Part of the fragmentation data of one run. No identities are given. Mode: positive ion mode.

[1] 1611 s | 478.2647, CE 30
88.112 100
59.060 88
123.081 71
97.065 66
169.085 66
113.060 66
54.978 65
267.266 58
244.292 57

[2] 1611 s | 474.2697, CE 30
59.060 100
88.112 97
107.118 68
76.248 63
91.212 51

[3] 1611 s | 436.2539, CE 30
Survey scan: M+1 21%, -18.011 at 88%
353.794 100
426.524 97
97.065 97
51.995 93

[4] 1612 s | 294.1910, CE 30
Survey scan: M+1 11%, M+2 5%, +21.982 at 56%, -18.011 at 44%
164.487 100
260.408 96
90.276 92
128.255 90
55.400 88
57.932 85
96.497 84

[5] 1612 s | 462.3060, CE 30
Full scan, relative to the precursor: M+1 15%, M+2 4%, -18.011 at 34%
88.112 100
59.060 71
99.044 41

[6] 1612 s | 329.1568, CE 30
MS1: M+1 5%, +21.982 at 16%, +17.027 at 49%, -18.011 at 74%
329.156 100
50.929 76
309.739 67
150.976 65
229.993 62

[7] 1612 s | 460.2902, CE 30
88.112 100
119.086 89
51.979 88
153.952 81
118.912 80
104.865 77
109.923 72

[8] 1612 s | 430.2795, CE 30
88.112 100
50.927 46
93.959 45
220.833 42
218.074 42
57.944 41

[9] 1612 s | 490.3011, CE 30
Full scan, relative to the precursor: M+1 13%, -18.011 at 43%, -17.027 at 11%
88.112 100
59.060 90
305.830 61
392.959 61
113.986 57
192.074 55

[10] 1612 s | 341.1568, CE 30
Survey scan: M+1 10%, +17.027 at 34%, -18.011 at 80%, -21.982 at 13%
209.079 100
78.713 83
109.583 66
154.152 64
102.108 61

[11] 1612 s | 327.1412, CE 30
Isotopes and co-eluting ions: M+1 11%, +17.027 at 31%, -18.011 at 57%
131.545 100
137.058 84
82.902 82
129.236 80
70.413 77
81.139 73

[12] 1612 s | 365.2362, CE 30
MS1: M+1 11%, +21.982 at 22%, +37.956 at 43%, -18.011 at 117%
59.060 100
104.992 62
116.554 43
124.515 42
247.950 40

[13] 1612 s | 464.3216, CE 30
101.059 100
53.513 81
69.313 79
251.135 78
96.526 77
261.563 76
303.385 75
109.873 75
202.615 72
180.452 68

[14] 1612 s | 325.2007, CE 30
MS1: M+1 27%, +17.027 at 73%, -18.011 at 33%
89.836 100
79.735 97
162.856 96
55.998 92
84.596 91
61.643 88
59.606 85
76.279 82
95.235 79

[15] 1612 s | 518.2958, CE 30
60.697 100
100.438 99
87.352 99
76.358 96
70.372 96
316.135 94
56.390 94
91.606 89
113.148 86

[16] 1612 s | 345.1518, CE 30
104.992 100
95.999 62
59.061 60
88.112 53
218.184 53
61.031 50

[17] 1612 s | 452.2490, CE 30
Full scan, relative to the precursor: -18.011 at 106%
99.044 100
419.090 80
88.060 69
311.707 67
158.846 66

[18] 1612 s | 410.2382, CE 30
97.065 100
375.321 72
255.735 67
157.837 64

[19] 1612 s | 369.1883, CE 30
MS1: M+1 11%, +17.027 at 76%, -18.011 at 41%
50.879 100
101.015 90
122.076 86
290.453 86
78.827 84
68.295 80

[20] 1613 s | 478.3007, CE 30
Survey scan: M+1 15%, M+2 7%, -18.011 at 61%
97.065 100
59.061 96
250.892 85
373.150 82
273.253 81
59.962 75
115.018 70
95.945 68

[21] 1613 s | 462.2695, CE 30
99.043 100
88.112 96
347.935 70
61.904 60
97.065 59
60.902 57
155.863 56
242.052 56
286.216 55
52.964 54

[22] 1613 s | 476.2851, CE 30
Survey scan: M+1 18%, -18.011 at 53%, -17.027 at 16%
296.137 100
109.002 96
59.060 95
97.065 91
461.019 91
79.026 88
54.906 77
177.126 75

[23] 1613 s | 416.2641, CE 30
88.112 100
283.096 51
408.238 48
108.051 45
86.967 45
88.892 43

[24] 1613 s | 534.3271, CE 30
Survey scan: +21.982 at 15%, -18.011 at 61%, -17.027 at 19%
186.287 100
165.492 99
168.895 90
178.947 89
138.395 88
109.490 86

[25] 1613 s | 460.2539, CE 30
88.112 100
114.893 60
451.103 52
119.085 50
278.266 50

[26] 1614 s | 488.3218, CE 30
88.112 100
205.809 78
145.608 66

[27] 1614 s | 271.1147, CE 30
104.300 100
149.743 91
63.852 86
60.968 85
56.232 81

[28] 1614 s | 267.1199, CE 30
267.120 100
72.051 49
169.315 46
55.175 43
57.314 43
50.772 40

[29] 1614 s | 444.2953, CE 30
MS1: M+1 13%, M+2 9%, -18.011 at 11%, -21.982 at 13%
88.112 100
102.128 72
196.177 64
160.183 62
423.127 55
385.139 52

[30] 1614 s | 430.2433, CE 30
88.112 100
192.520 35
78.512 33
249.277 32
101.636 32
100.267 31
66.392 31

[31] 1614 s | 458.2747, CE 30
119.074 100
59.060 95
86.676 92
55.116 84
93.936 81
53.634 79
54.319 78

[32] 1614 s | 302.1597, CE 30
153.807 100
60.068 96
69.743 95

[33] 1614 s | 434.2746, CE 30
88.112 100
74.096 55
59.060 46
123.080 46
66.955 42
75.081 39
353.195 38
201.787 38

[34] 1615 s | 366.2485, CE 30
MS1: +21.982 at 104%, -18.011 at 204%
187.645 100
129.500 94
117.611 90

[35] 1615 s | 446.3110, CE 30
88.112 100
102.127 36
431.471 33
51.925 27

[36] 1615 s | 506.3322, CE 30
88.112 100
99.044 58
101.059 53
492.049 46
100.901 45
212.978 40

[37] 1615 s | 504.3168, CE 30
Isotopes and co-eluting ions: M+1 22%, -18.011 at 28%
88.112 100
210.871 51
102.127 48
328.854 44
71.043 40
90.950 39

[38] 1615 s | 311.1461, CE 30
311.148 100
166.799 94
225.295 93
50.966 92
83.621 88

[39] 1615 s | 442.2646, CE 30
147.051 100
131.680 81
132.616 80
174.133 76
279.676 74
147.252 72
153.024 69
312.591 68

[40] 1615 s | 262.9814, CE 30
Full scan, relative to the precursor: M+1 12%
104.992 100
175.223 32
79.049 28
127.076 27
69.960 23

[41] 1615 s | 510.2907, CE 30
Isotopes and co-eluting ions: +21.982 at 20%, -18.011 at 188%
161.382 100
430.719 91
64.193 91
63.213 90
299.290 82

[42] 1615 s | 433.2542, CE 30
59.060 100
88.112 34
294.989 28
203.241 27
212.048 27
238.040 26
199.085 25

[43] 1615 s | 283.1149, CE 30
104.993 100
283.115 93
58.018 50
111.031 44

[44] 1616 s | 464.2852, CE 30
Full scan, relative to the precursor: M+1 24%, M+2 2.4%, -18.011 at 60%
88.112 100
99.044 84
113.060 83
69.877 66
198.962 63
89.872 62
205.011 62
116.143 61
137.914 61

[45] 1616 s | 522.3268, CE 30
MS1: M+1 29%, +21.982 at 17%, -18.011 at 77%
99.044 100
458.516 93
97.065 92
317.035 89
207.178 79

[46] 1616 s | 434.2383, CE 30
88.112 100
59.060 40
253.240 31
99.044 30
68.047 30
417.357 29
209.088 28

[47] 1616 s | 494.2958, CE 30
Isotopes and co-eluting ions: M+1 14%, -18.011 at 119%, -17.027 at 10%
95.036 100
327.060 95
59.060 80
155.448 74
97.469 72

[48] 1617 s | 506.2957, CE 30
88.112 100
53.808 75
88.929 66
60.538 64
55.470 62
68.255 60
58.566 57

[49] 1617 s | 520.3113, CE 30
88.112 100
99.044 57
106.417 48
334.605 45
119.757 44
109.452 44

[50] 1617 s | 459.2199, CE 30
59.060 100
189.149 77
249.782 67
74.453 64
69.773 62

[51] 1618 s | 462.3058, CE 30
88.112 100
59.060 70
218.199 49
234.751 48
97.064 46
99.044 44
222.183 44

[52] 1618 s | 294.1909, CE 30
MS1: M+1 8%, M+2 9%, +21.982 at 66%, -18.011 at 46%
235.863 100
74.926 92
105.884 88
111.923 87
129.929 83

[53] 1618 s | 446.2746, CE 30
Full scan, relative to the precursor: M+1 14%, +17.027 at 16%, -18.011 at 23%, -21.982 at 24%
88.112 100
68.565 29
272.400 29
301.283 27
94.313 24

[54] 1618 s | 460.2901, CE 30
59.060 100
88.112 86
119.086 68
136.854 48
179.824 47
378.857 46
133.837 45
102.128 41

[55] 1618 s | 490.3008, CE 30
88.112 100
68.850 46
61.337 41
163.432 39
139.389 37
478.848 36
165.941 36
63.397 34
63.208 33

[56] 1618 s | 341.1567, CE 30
341.153 100
209.077 67
84.388 50
315.503 43
129.325 42
305.150 41

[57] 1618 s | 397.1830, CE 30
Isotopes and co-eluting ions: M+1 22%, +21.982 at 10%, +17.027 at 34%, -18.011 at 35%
52.997 100
237.108 99
95.384 98
55.143 96
127.805 95

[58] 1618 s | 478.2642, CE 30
59.060 100
450.185 81
115.074 72
184.010 71
223.988 71
81.954 69
144.999 64

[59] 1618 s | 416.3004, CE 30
88.112 100
404.075 49
175.105 46
116.139 45

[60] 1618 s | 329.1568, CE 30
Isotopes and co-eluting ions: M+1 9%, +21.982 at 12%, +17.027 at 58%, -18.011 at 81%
263.049 100
329.159 99
257.788 87
56.913 86

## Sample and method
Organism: Caenorhabditis elegans
Instrument: Thermo Orbitrap ID-X Tribrid
Study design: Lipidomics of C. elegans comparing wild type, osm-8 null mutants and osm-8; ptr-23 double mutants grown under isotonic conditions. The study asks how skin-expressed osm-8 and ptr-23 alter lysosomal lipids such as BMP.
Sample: material: whole worms (day 1 adults); medium: NGM plates with OP50, 51 mM NaCl; genotype: wild type; time: day 1 adult; method: positive mode lipidomics, C18
Data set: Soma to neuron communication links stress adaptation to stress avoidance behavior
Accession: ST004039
